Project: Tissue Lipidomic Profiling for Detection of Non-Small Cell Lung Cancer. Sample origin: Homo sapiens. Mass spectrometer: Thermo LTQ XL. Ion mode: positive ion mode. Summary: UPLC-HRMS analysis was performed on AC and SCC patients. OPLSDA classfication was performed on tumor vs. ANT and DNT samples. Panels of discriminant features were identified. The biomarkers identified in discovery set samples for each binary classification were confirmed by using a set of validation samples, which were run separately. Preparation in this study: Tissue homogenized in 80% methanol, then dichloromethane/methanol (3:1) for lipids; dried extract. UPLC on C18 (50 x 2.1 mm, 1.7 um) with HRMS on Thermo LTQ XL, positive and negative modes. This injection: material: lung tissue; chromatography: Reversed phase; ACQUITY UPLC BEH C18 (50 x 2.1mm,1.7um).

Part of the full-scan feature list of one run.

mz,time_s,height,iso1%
748.5277,579,1.8e6,-
780.5832,580,1.1e7,43
788.5430,580,5.5e6,-
756.5806,580,4.9e6,20
686.5716,580,3.6e6,47
756.5498,580,2.4e6,62
733.5918,580,1.9e6,-
369.3512,580,1.4e6,-
617.5130,580,1.4e6,-
740.5209,580,1.4e6,-
429.3722,580,1.3e6,-
707.5409,581,3.4e6,-
341.3047,581,2.5e6,-
766.5367,581,1.9e6,-
610.1834,581,8.3e5,-
742.5370,582,2.6e6,-
818.5791,582,2.6e6,-
742.5722,582,2.3e6,-
868.6043,582,2.1e6,-
905.5933,582,1.4e6,-
765.5610,582,1.3e6,-
874.6667,582,1.2e6,-
717.5899,582,1.0e6,-
102.0917,583,4.3e6,-
786.5243,583,2.0e6,-
826.6285,583,1.8e6,-
631.5653,583,1.8e6,-
643.5291,583,1.4e6,-
820.5834,583,1.1e6,-
706.5371,585,6.6e6,-
812.5410,585,4.9e6,55
740.5557,585,2.5e6,-
862.6297,585,2.3e6,74
806.5697,585,1.3e6,-
296.2582,585,1.1e6,-
653.5497,585,1.1e6,-
149.0232,585,8.7e5,-
864.6462,586,1.1e7,-
733.5569,586,9.9e6,-
768.5880,586,8.1e6,49
799.6336,586,7.7e6,-
767.5770,586,4.5e6,-
789.5481,586,3.3e6,-
835.6032,586,1.7e6,-
716.5215,586,1.6e6,-
818.6374,586,1.3e6,-
844.6526,586,1.2e6,-
518.4929,586,1.1e6,-
712.5868,586,8.5e5,-
808.5838,587,8.9e6,46
384.3467,587,4.9e6,31
814.5597,587,4.3e6,-
339.3449,587,3.2e6,-
116.0708,587,2.9e6,-
716.5568,587,1.7e6,-
869.6078,587,1.3e6,-
846.6353,587,1.2e6,-
665.4593,587,1.2e6,-
823.6693,587,1.2e6,-
142.0861,587,9.5e5,-
680.4794,588,3.0e6,-
860.6127,588,1.5e6,-
741.5613,588,1.0e6,-
630.5526,588,8.3e5,-
759.6048,588,8.0e5,-
313.2733,589,5.4e6,24
801.6516,589,3.9e6,49
554.5503,589,2.1e6,-
274.2737,589,8.4e5,-
766.5734,590,8.4e6,-
615.4954,590,2.0e6,54
522.5157,590,1.4e6,-
551.5034,590,1.1e6,-
118.0653,590,9.3e5,-
263.2367,590,8.5e5,-
720.5521,592,2.2e6,65
774.6284,593,1.1e7,-
575.5027,593,4.4e6,35
337.2733,593,4.1e6,-
122.0812,593,1.7e6,-
149.0232,593,8.9e5,-
734.0236,593,8.4e5,-
708.5438,593,8.0e5,-
629.5498,594,2.3e6,-
775.5435,594,1.8e6,-
631.4697,594,1.0e6,-
120.0809,594,9.6e5,-
114.0664,594,8.1e5,-
484.2820,595,3.6e6,-
200.1643,595,9.0e5,-
752.4871,596,3.5e6,-
601.5183,596,2.7e6,62
619.5289,596,1.8e6,-
144.1018,596,1.1e6,-
298.2739,596,9.4e5,-
641.5113,597,1.6e6,-
874.6668,597,1.5e6,-
339.2890,599,4.5e6,31
774.5392,599,3.1e6,-
361.2733,599,2.1e6,-
188.1368,599,2.0e6,-
392.2920,599,1.6e6,-
773.5846,599,1.3e6,-
188.3877,599,1.1e6,-
847.6889,600,9.0e6,48
502.2924,600,6.5e6,-
752.6162,600,3.2e6,-
837.6828,600,1.1e6,-
753.1215,600,1.1e6,-
752.6498,602,1.8e6,-
751.9961,602,1.1e6,53
752.4494,602,8.7e5,-
137.0457,603,2.5e6,-
123.0553,603,1.1e6,-
503.2959,604,1.9e6,-
751.9853,604,1.1e6,53
824.6506,606,4.8e6,55
118.0864,607,1.5e6,-
454.2925,607,1.0e6,-
462.2974,608,3.3e6,33
588.5329,608,1.3e6,-
166.0861,608,1.1e6,-
485.2858,608,1.0e6,-
561.5236,609,5.4e6,54
747.6360,609,1.5e6,-
364.2607,609,1.4e6,-
175.6332,609,8.5e5,-
228.1956,609,8.1e5,-
480.3081,610,5.6e6,25
624.6038,610,9.6e5,-
774.5633,613,1.1e7,39
121.1224,613,1.0e7,-
821.6735,613,2.3e6,72
732.5873,614,3.6e6,59
804.5892,614,2.8e6,-
587.5402,614,1.5e6,-
264.2683,614,1.2e6,-
822.5984,615,2.6e6,55
114.0915,615,1.0e6,-
894.6188,616,2.2e6,57
762.4878,616,1.6e6,-
830.5922,616,1.5e6,-
190.8980,616,1.4e6,-
678.5427,617,2.5e6,54
820.6527,617,2.0e6,-
190.6472,618,3.3e6,-
762.0284,618,2.1e6,-
274.0917,618,1.2e6,-
641.5897,618,9.5e5,-
758.6038,619,3.0e6,-
1132.7694,619,1.6e6,-
763.1850,621,1.7e6,-
167.0127,621,1.1e6,-
826.6753,621,1.0e6,-
804.5724,622,7.5e6,43
185.0572,622,3.0e6,-
184.0775,622,8.5e5,-
864.6467,623,6.4e6,50
592.5659,624,7.5e6,44
596.5980,624,1.4e6,-
189.9064,624,1.2e6,-
757.5864,624,8.4e5,-
124.9999,625,5.6e6,-
706.5640,625,1.7e6,-
790.2342,625,1.0e6,-
788.0052,626,2.2e6,99
868.6061,626,2.1e6,59
574.5551,628,5.2e6,-
600.5716,628,2.9e6,-
788.0241,628,2.0e6,-
197.4019,629,1.7e6,-
197.1511,630,4.0e6,17
789.2271,630,2.2e6,-
789.6819,631,2.0e6,-
817.6779,631,1.7e6,-
790.2160,631,1.2e6,-
788.5402,632,9.7e6,46
776.5793,632,2.9e6,-
788.4774,632,1.3e6,-
594.5736,632,1.2e6,-
816.6772,634,9.8e5,-
918.6873,634,8.4e5,-
202.9140,636,2.1e6,-
811.0473,636,1.0e6,-
587.5398,637,1.0e6,-
140.0106,639,9.0e5,-
604.5371,639,8.6e5,-
734.6040,640,9.1e6,50
815.6771,640,3.9e6,-
970.7177,640,3.2e6,-
810.6820,640,1.8e6,-
655.5657,640,1.7e6,-
203.1651,640,1.0e6,-
770.5675,641,1.0e7,43
619.5847,641,2.3e6,-
601.5745,641,1.4e6,-
908.6231,641,1.3e6,-
657.2337,641,1.2e6,-
576.5690,641,1.0e6,-
354.3363,641,1.0e6,-
630.6179,641,9.2e5,-
604.6018,641,9.1e5,-
159.0415,643,3.1e6,-
166.0862,643,9.7e5,-
799.6380,644,3.7e6,-
890.6624,644,2.6e6,-
971.7212,644,2.1e6,-
622.6120,644,9.3e5,-
185.0766,645,2.4e6,-
575.5588,645,2.3e6,-
226.1200,646,1.1e6,-
812.3029,646,9.2e5,-
891.6665,647,1.8e6,-
789.2256,647,1.6e6,-
847.6743,647,1.6e6,-
732.5821,647,1.2e6,-
810.6330,647,1.1e6,-
793.6296,647,9.4e5,-
618.5814,648,4.3e6,-
776.5553,648,3.5e6,-
972.7282,648,9.1e5,-
784.6646,649,2.0e6,-
716.5248,651,1.0e6,-
840.5762,652,3.1e6,-
868.6057,652,1.7e6,61
904.5898,652,1.1e6,-
130.0863,652,9.0e5,-
184.0775,652,8.9e5,-
841.6492,653,9.1e6,32
731.5759,653,4.3e6,-
722.5953,653,3.4e6,-
151.0613,653,2.3e6,-
726.5374,653,2.0e6,-
634.5399,653,1.8e6,-
706.5377,653,1.7e6,-
878.6609,653,1.2e6,-
763.5326,653,1.1e6,-
749.6178,653,9.7e5,-
818.6816,653,9.3e5,-
793.5678,654,2.6e6,-
820.6520,654,9.3e5,-
388.3931,654,8.3e5,-
822.6358,655,1.1e7,56
797.6237,655,6.3e6,-
783.5722,655,3.5e6,-
817.6408,655,3.3e6,38
846.6696,655,2.8e6,-
892.6056,655,1.2e6,-
745.6222,655,1.1e6,-
648.5564,655,1.1e6,-
565.5663,656,5.4e6,39
817.5779,656,1.9e6,-
841.5781,656,1.7e6,-
628.3743,656,9.9e5,-
843.5936,656,9.3e5,-
781.6218,656,8.5e5,-
284.2945,658,1.5e6,-
743.5428,658,1.3e6,-
757.5863,658,1.1e6,-
627.5344,659,2.0e6,-
748.5288,659,1.0e6,-
635.5424,659,1.0e6,-
749.5309,659,9.1e5,-
883.6100,659,8.8e5,-
814.5547,660,2.3e6,49
834.5999,660,1.5e6,-
812.7501,660,1.5e6,-
757.6224,660,1.4e6,-
788.0074,660,1.3e6,-
762.6739,660,1.1e6,-
700.5265,660,1.0e6,-
788.7361,660,1.0e6,-
707.5408,660,9.8e5,-
866.5830,660,8.9e5,-
811.0356,660,8.4e5,-
757.5521,660,8.3e5,-
703.5746,661,9.9e6,-
768.5880,661,5.4e6,-
808.5842,661,4.3e6,-
839.6889,661,4.1e6,-
775.6026,661,3.9e6,-
705.5885,661,2.4e6,55
742.5372,661,2.0e6,-
807.6339,661,1.4e6,-
774.6294,661,1.0e6,-
120.0810,661,8.7e5,-
759.5731,662,1.0e7,-
724.5272,662,9.5e6,46
626.5867,662,6.8e6,-
750.5422,662,5.8e6,-
833.6488,662,3.9e6,54
579.5343,662,1.9e6,-
738.5428,662,1.4e6,-
628.5380,662,1.3e6,-
518.4931,662,8.2e5,-
723.5974,662,7.9e5,-
295.2266,662,7.6e5,-
645.6005,663,7.1e6,-
756.5811,663,5.0e6,-
577.5189,663,2.6e6,-
638.5696,663,1.5e6,-
813.5467,663,1.3e6,-
852.6452,663,1.3e6,-
826.5705,663,1.2e6,-
774.5387,663,9.8e5,-
158.1175,663,9.2e5,-
809.6518,665,1.4e6,-
661.5587,665,1.1e6,-
764.5472,665,1.1e6,-
751.5466,666,2.9e6,-
777.5609,666,2.9e6,-
690.5421,666,1.9e6,70
882.6049,666,1.7e6,-
580.5381,666,1.2e6,-
666.5801,666,1.1e6,-
884.6176,666,1.1e6,-
916.6780,666,9.7e5,-
629.6051,666,7.9e5,-
847.6900,667,8.7e6,61
794.6052,667,6.8e6,-
102.0918,667,5.0e6,-
811.7310,667,2.6e6,-
875.6706,667,1.4e6,-
578.5221,667,8.7e5,-
769.6212,667,8.3e5,-
551.5039,667,7.9e5,-
627.5896,668,3.3e6,-
522.5161,668,1.1e6,-
752.6302,668,8.1e5,-
766.5740,669,1.0e7,52
816.5780,669,4.5e6,-
704.5799,669,4.0e6,-
836.6154,669,3.5e6,-
598.5767,669,2.0e6,-
721.5564,670,9.6e6,29
782.5675,670,6.4e6,-
737.5784,670,4.6e6,18
687.5743,670,3.9e6,-
757.6387,670,3.4e6,-
540.5345,670,1.3e6,-
801.6181,670,1.2e6,-
743.5765,670,1.1e6,-
594.5813,670,1.1e6,-
480.3082,670,9.9e5,-
354.3365,670,9.0e5,-
769.5920,673,2.7e6,-
765.6426,673,8.6e5,-
644.5613,674,1.5e6,-
756.6341,675,7.5e6,-
837.6179,675,1.7e6,-
618.5448,675,1.1e6,-
599.5800,675,1.0e6,-
665.4593,675,9.9e5,-
502.2927,675,9.6e5,-
822.5990,676,8.3e6,53
686.5714,676,6.7e6,-
785.5878,676,5.2e6,-
851.6706,676,1.8e6,-
631.5647,676,1.1e6,-
568.5662,678,9.5e6,51
800.6146,678,2.3e6,-
733.6179,678,2.0e6,-
186.6395,678,1.8e6,-
821.6732,678,1.2e6,-
645.5436,678,1.1e6,-
838.5595,678,1.1e6,-
663.5743,679,5.2e6,30
576.5709,679,1.3e6,-
308.2946,679,9.8e5,-
747.1349,679,9.1e5,89
738.6240,680,2.6e6,51
854.6626,680,1.5e6,53
738.5810,680,9.9e5,-
788.6741,681,1.0e7,29
731.6057,681,9.7e6,-
808.6653,681,5.6e6,50
746.0034,681,1.1e6,-
264.2685,681,9.1e5,-
186.8905,681,8.5e5,-
337.2736,681,7.8e5,-
795.6083,682,3.4e6,-
795.5694,682,1.1e6,-
775.6318,682,8.3e5,-
746.6396,683,4.6e6,48
746.6263,683,3.6e6,-
750.5823,683,3.2e6,-
863.6992,683,1.0e6,-
747.1217,683,1.0e6,-
624.5553,683,9.8e5,-
867.5904,683,9.1e5,-
171.1491,683,7.9e5,-
279.1590,683,7.9e5,-
732.6098,684,4.7e6,-
689.5898,684,2.5e6,-
591.5820,686,1.2e6,-
1152.7967,686,1.2e6,56
835.6906,686,9.1e5,-
743.5416,686,8.4e5,-
900.6831,688,3.1e6,58
659.5967,688,2.7e6,58
